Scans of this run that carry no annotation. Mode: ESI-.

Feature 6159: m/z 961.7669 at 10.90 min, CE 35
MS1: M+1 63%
283.263=100
312.746=84
268.820=83
763.069=79
255.260=69
569.097=68
242.904=64
159.981=64
201.250=58
153.168=52
123.883=44

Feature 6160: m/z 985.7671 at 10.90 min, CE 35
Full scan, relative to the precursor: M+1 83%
939.632=100
886.636=90
906.708=90
961.975=85
476.932=83
260.815=82
643.591=82
927.302=76
336.100=76
626.252=73
424.862=72
341.192=71
254.019=69
631.815=69
627.390=68
103.102=44
112.027=44
113.080=44

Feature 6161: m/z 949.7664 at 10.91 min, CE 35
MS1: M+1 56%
663.431=100
239.786=100
463.127=89
135.028=85
241.743=82
162.947=62
160.176=61

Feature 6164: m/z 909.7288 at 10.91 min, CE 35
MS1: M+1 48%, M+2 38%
326.406=100
772.897=88
374.757=88
366.208=85
170.129=84
112.142=51
106.031=47

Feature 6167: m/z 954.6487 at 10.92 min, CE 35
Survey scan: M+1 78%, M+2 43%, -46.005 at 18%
909.646=100
777.539=44
819.580=21
445.738=5
637.943=5
385.923=5
914.102=4

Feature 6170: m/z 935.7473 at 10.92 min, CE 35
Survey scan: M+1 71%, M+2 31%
843.567=100
413.676=59
585.578=54
251.819=54
529.666=54
412.773=53
529.715=52
154.845=46
211.239=45
143.877=38
117.084=36
103.020=33

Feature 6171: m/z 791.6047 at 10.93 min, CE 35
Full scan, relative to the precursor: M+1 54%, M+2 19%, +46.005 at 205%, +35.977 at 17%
655.549=100
745.599=88
627.520=38
699.557=15
351.737=11
512.805=10
272.847=10
178.963=9
769.663=9
364.203=8
110.055=5

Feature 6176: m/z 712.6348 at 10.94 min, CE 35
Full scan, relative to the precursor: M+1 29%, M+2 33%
304.915=100
174.956=63
238.736=31
165.081=29
128.114=28
135.924=25
113.971=25
125.928=24

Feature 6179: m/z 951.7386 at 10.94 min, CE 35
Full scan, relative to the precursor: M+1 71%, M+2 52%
792.037=100
241.027=92
329.875=92
106.873=64
97.994=46

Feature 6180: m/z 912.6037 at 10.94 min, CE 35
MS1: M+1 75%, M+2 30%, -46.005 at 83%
866.597=100
776.547=28
819.175=5
315.692=5
195.164=4

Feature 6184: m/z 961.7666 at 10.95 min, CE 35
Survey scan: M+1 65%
828.081=100
945.934=86
271.112=79
296.346=79
196.953=76
372.454=71
314.747=69
261.195=67
349.740=65
161.077=61
166.214=59
104.980=42

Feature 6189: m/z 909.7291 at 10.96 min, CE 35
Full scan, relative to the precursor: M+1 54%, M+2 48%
819.570=100
435.199=99
437.655=91
460.952=89
432.833=87
330.986=86
408.781=80
481.718=80
508.887=79
140.005=72
141.963=62
96.042=51
103.033=48

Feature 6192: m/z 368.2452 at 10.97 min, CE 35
324.091=100
296.096=50
224.076=45
199.045=27
281.942=17
139.853=17
352.894=17
138.868=16

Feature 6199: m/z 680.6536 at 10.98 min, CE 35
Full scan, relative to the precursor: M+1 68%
274.743=100
263.022=88
236.906=82
182.914=72
85.039=72

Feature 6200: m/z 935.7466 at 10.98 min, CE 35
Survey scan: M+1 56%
896.470=100
815.034=92
349.681=85
200.916=78
157.819=76
126.015=65
115.985=63
106.950=63
120.015=63

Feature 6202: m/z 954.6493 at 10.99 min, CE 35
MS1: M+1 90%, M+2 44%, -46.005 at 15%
909.646=100
777.543=44
819.582=18
891.629=9
593.477=5
870.593=5
320.745=5
427.253=5
579.836=5
302.810=5
238.770=5
235.238=4
158.913=4

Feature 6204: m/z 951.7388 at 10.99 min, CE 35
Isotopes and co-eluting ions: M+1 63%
320.889=100
274.219=89
106.921=82
105.912=61

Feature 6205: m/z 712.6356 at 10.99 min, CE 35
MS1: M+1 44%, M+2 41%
174.956=100
304.914=89
106.862=51
308.769=45
346.243=44
192.905=43
227.148=39
376.994=38
187.781=38
156.933=38
444.106=37
215.907=37
348.270=37
118.025=36
306.278=34
81.869=34

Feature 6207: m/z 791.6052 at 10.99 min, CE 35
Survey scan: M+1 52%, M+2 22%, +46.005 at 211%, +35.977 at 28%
655.549=100
745.599=60
627.520=28
745.399=7
409.101=7
239.183=7
675.521=6
290.840=6
674.833=6
252.283=6
200.919=6
113.908=4

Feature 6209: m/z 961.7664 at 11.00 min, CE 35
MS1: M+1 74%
449.048=100
275.019=95
238.085=87
165.903=82
377.108=82
422.077=82
375.900=77
106.914=69
123.067=66
125.009=55
99.885=48

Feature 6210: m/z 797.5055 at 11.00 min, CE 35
619.404=100
751.499=36
602.802=9
793.594=8
528.796=8
337.406=8
618.237=8
106.855=7
169.080=7
110.086=5

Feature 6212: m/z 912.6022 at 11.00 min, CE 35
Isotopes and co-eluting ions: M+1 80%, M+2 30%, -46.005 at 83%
866.597=100
776.546=33
323.007=7
745.504=7
566.009=6
453.090=6
281.178=6
144.181=5
143.940=5

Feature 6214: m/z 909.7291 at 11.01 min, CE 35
631.507=100
835.214=96
777.546=96
523.333=87
267.956=87
278.874=86
259.288=86
271.793=84
234.168=80
200.155=79
166.091=78
124.058=75
124.099=71
137.969=68
181.126=67
122.118=58
109.984=58
121.994=51

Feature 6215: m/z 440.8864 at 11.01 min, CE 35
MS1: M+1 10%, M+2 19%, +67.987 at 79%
304.912=100
174.955=99
146.960=34
248.923=4

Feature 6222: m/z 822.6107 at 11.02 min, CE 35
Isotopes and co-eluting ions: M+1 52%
452.367=100
488.970=83
648.325=82
343.063=80
204.968=72
249.171=68

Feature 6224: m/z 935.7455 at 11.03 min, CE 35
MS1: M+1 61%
891.619=100
759.521=9
409.089=7
905.181=6
209.002=6
543.730=6
286.347=6
526.789=5
345.126=5
397.965=5
106.873=5
241.014=5
195.900=5
217.974=5
159.109=4

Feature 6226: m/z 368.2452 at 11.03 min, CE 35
324.092=100
224.076=71
296.097=40
82.028=21
196.785=20
187.217=16

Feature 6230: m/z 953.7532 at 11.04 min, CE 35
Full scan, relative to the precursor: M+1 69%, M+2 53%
379.305=100
482.805=90
437.487=86
591.720=85
715.873=84
519.296=83
231.199=80
195.052=76
127.008=67
106.921=57

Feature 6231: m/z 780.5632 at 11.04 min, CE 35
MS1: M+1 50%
304.912=100
701.711=87
436.345=76
595.149=76
261.950=73
691.203=71
250.886=69
261.932=68
269.948=60
166.993=60
93.922=44

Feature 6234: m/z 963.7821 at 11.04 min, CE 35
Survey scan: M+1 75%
923.772=100
673.651=82
856.537=80
296.096=78
710.476=77
118.145=50

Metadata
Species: Homo sapiens
Mass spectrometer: Obitrap ID-X Tribrid
Method: HILIC, negative ESI, metabolomics
Time: 2-10 days (fresh, pre-placement)
Decomposition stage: Fresh
Material: tibial bone
Clinical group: deceased body donor
Study: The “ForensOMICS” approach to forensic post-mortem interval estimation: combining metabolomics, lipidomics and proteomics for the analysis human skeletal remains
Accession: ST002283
